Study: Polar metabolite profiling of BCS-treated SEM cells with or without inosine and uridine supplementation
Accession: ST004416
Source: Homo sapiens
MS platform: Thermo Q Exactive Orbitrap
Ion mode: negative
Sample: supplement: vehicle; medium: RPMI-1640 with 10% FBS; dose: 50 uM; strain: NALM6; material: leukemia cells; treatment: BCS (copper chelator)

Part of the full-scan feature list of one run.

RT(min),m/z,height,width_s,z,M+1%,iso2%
10.95,393.048,2.6e5,34,-,-,-
10.95,193.036,2.1e5,16,-,-,-
10.95,467.085,7.9e4,16,-,-,-
10.95,185.113,7.8e4,78,-,-,-
10.95,264.474,4.6e4,8,-,-,-
10.97,313.004,1.2e6,37,-,-,-
10.97,115.005,5.8e5,78,-,-,-
10.97,312.008,3.7e5,32,-,-,-
10.97,426.057,3.5e5,11,-,-,-
10.97,408.059,3.3e5,50,-,-,-
10.97,439.018,1.7e5,22,-,-,-
10.97,441.050,1.2e5,9,-,-,-
10.97,497.059,1.2e5,8,-,-,-
10.97,505.083,1.1e5,24,-,-,-
10.97,210.042,5.8e4,13,-,-,-
10.99,96.960,9.7e5,16,-,-,-
10.99,426.070,7.6e5,42,1,18,-
10.99,409.099,6.3e5,22,1,23,-
10.99,247.007,2.4e5,14,-,-,-
10.99,235.027,1.8e5,21,-,-,-
10.99,443.014,1.2e5,11,-,-,-
10.99,407.063,1.0e5,39,-,-,-
10.99,170.996,9.6e4,24,-,-,-
10.99,283.067,9.3e4,18,-,-,-
10.99,328.980,9.1e4,28,-,-,-
10.99,461.093,6.2e4,8,-,-,-
11.01,304.000,1.6e6,13,-,-,-
11.01,365.017,3.3e5,13,-,-,-
11.01,232.015,2.6e5,14,-,-,-
11.01,340.982,1.4e5,14,-,-,-
11.01,418.959,1.1e5,12,-,-,-
11.01,175.018,1.1e5,18,-,-,-
11.01,318.992,9.9e4,12,-,-,-
11.01,219.176,8.0e4,29,-,-,-
11.01,347.026,7.5e4,6,-,-,-
11.01,273.025,5.7e4,12,-,-,-
11.03,306.015,1.4e6,14,-,-,-
11.03,99.009,8.0e5,31,-,-,-
11.03,161.027,5.1e5,12,-,-,-
11.03,323.006,2.5e5,11,-,-,-
11.03,400.984,1.7e5,14,-,-,-
11.03,88.993,1.1e5,12,-,-,-
11.03,377.016,9.7e4,17,-,-,-
11.03,314.006,9.3e4,45,-,-,-
11.03,152.997,7.3e4,14,-,-,-
11.03,278.015,6.5e4,21,-,-,-
11.03,522.078,6.5e4,6,-,-,-
11.03,173.027,6.1e4,24,-,-,-
11.03,294.179,5.9e4,11,-,-,-
11.05,233.011,1.0e6,14,1,9,-
11.05,128.969,4.9e5,14,1,12,-
11.05,132.996,3.9e5,14,-,-,-
11.05,322.971,3.0e5,17,-,-,-
11.05,338.966,2.8e5,17,-,-,-
11.05,416.944,1.6e5,15,-,-,-
11.05,321.008,1.3e5,14,-,-,-
11.05,200.954,1.2e5,13,-,-,-
11.05,260.009,1.2e5,13,-,-,-
11.05,364.021,1.1e5,9,-,-,-
11.05,160.031,1.1e5,19,-,-,-
11.05,277.018,9.9e4,18,-,-,-
11.05,613.143,8.8e4,13,-,-,-
11.05,162.920,7.7e4,12,-,-,-
11.05,203.984,6.9e4,9,-,-,-
11.07,611.147,7.6e5,13,-,-,-
11.07,261.006,4.1e5,18,-,-,-
11.07,263.022,3.5e5,15,-,-,-
11.07,588.076,3.4e5,18,1,24,-
11.07,201.053,2.7e5,17,-,-,-
11.07,245.011,2.5e5,14,-,-,-
11.07,299.916,2.3e5,11,1,27,-
11.07,305.069,2.1e5,12,-,-,-
11.07,336.057,1.9e5,32,-,-,-
11.07,364.052,1.6e5,17,-,-,-
11.07,617.154,1.6e5,15,-,-,-
11.07,226.933,1.4e5,12,-,-,-
11.07,263.004,1.4e5,17,-,-,-
11.07,667.065,1.4e5,15,-,-,-
11.07,617.955,1.2e5,15,-,-,-
11.07,290.004,1.1e5,13,-,-,-
11.07,134.019,9.2e4,41,-,-,-
11.07,308.072,9.1e4,5,-,-,-
11.07,201.022,8.7e4,18,-,-,-
11.07,114.986,8.0e4,14,-,-,-
11.07,553.011,5.9e4,11,-,-,-
11.07,399.987,5.4e4,7,-,-,-
11.07,213.977,4.8e4,11,-,-,-
11.09,110.971,4.8e5,18,-,-,-
11.09,204.980,3.3e5,11,-,-,-
11.09,221.939,3.3e5,14,-,-,-
11.09,320.991,1.8e5,14,-,-,-
11.09,300.914,1.7e5,11,-,-,-
11.09,510.956,1.4e5,19,-,-,-
11.09,175.036,1.4e5,13,-,-,-
11.09,155.036,1.3e5,21,-,-,-
11.09,154.948,1.2e5,19,-,-,-
11.09,262.025,9.4e4,13,-,-,-
11.09,230.996,8.3e4,17,-,-,-
11.09,189.022,7.3e4,18,-,-,-
11.09,155.990,7.1e4,14,-,-,-
11.09,349.041,6.3e4,12,-,-,-
11.09,296.026,6.1e4,15,-,-,-
11.09,277.001,5.9e4,12,-,-,-
11.09,309.992,4.8e4,14,-,-,-
11.11,270.939,4.0e5,20,-,-,-
11.11,200.966,3.6e5,15,-,-,-
11.11,88.990,3.3e5,18,-,-,-
11.11,209.977,3.1e5,17,-,-,-
11.11,366.927,2.4e5,15,-,-,-
11.11,290.947,2.2e5,14,-,-,-
11.11,132.000,1.3e5,11,-,-,-
11.11,192.962,8.3e4,11,-,-,-
11.11,437.038,7.8e4,8,-,-,-
11.11,669.062,6.8e4,7,-,-,-
11.11,269.014,6.2e4,25,-,-,-
11.11,467.085,5.6e4,20,-,-,-
11.11,143.036,5.4e4,15,-,-,-
11.11,212.970,4.8e4,11,-,-,-
11.11,306.028,4.7e4,7,-,-,-
11.13,210.973,1.3e6,17,-,-,-
11.13,273.006,9.9e5,18,1,11,-
11.13,301.020,6.7e5,15,1,13,-
11.13,201.041,3.7e5,17,-,-,-
11.13,287.953,3.4e5,17,-,-,-
11.13,288.004,3.2e5,14,-,-,-
11.13,215.057,2.6e5,20,-,-,-
11.13,272.009,2.6e5,18,-,-,-
11.13,376.894,2.3e5,11,-,-,-
11.13,291.017,2.0e5,13,-,-,-
11.13,612.150,1.8e5,15,-,-,-
11.13,217.017,1.8e5,44,-,-,-
11.13,282.957,1.6e5,13,-,-,-
11.13,149.956,1.3e5,14,-,-,-
11.13,150.953,9.2e4,6,-,-,-
11.13,312.943,9.0e4,13,-,-,-
11.13,251.077,8.6e4,15,-,-,-
11.13,588.935,6.1e4,8,-,-,-
11.13,322.010,6.0e4,13,-,-,-
11.13,292.067,5.8e4,9,-,-,-
11.15,288.950,1.2e6,17,-,-,-
11.15,289.001,9.7e5,18,-,-,-
11.15,265.020,5.3e5,31,-,-,-
11.15,88.985,3.9e5,15,-,-,-
11.15,281.015,3.8e5,28,-,-,-
11.15,203.021,3.8e5,15,-,-,-
11.15,245.030,2.7e5,20,-,-,-
11.15,166.976,2.1e5,15,-,-,-
11.15,225.538,1.8e5,13,-,-,-
11.15,269.943,1.6e5,15,-,-,-
11.15,186.966,1.5e5,18,-,-,-
11.15,89.011,1.3e5,13,-,-,-
11.15,175.018,1.2e5,32,-,-,-
11.15,202.942,1.0e5,15,-,-,-
11.15,302.980,8.8e4,11,-,-,-
11.15,211.973,8.7e4,12,-,-,-
11.15,400.949,7.2e4,21,-,-,-
11.15,325.022,6.4e4,7,-,-,-
11.17,452.083,4.7e5,13,-,-,-
11.17,278.999,1.1e5,24,-,-,-
11.17,223.010,6.8e4,37,-,-,-
11.18,439.054,3.3e5,15,-,-,-
11.18,391.051,2.9e5,33,1,30,-
11.18,246.062,1.1e5,14,-,-,-
11.18,384.989,1.0e5,15,-,-,-
11.18,168.014,8.3e4,35,-,-,-
11.18,380.544,6.9e4,13,-,-,-
11.18,168.031,6.1e4,37,-,-,-
11.18,228.052,6.0e4,14,-,-,-
11.18,393.068,5.4e4,7,-,-,-
11.20,87.009,6.6e5,11,-,-,-
11.20,235.010,1.6e5,24,-,-,-
11.20,368.994,7.0e4,15,-,-,-
11.20,762.099,5.9e4,7,-,-,-
11.20,95.014,5.0e4,7,-,-,-
11.22,289.949,1.3e5,15,-,-,-
11.22,198.955,1.2e5,51,-,-,-
11.22,348.917,1.1e5,18,-,-,-
11.22,425.094,9.3e4,38,-,-,-
11.22,365.054,9.0e4,44,-,-,-
11.22,175.032,7.9e4,18,-,-,-
11.22,118.006,7.6e4,47,-,-,-
11.22,322.078,6.9e4,18,-,-,-
11.22,229.047,6.0e4,6,-,-,-
11.22,390.049,4.2e4,7,-,-,-
11.24,673.158,3.3e5,19,1,25,-
11.24,247.057,9.3e4,12,-,-,-
11.24,509.059,8.9e4,39,-,-,-
11.24,438.057,8.2e4,13,-,-,-
11.24,441.033,7.2e4,21,-,-,-
11.24,259.977,6.2e4,36,-,-,-
11.24,236.998,4.7e4,15,-,-,-
11.24,87.045,4.5e4,9,-,-,-
11.26,275.018,1.8e5,14,-,-,-
11.26,129.094,6.3e4,19,-,-,-
11.28,408.047,1.0e6,25,-,-,-
11.28,208.938,1.1e5,20,-,-,-
11.28,231.051,9.0e4,19,-,-,-
11.28,320.063,9.0e4,24,-,-,-
11.30,293.051,5.9e5,21,-,-,-
11.30,194.928,3.3e5,31,-,-,-
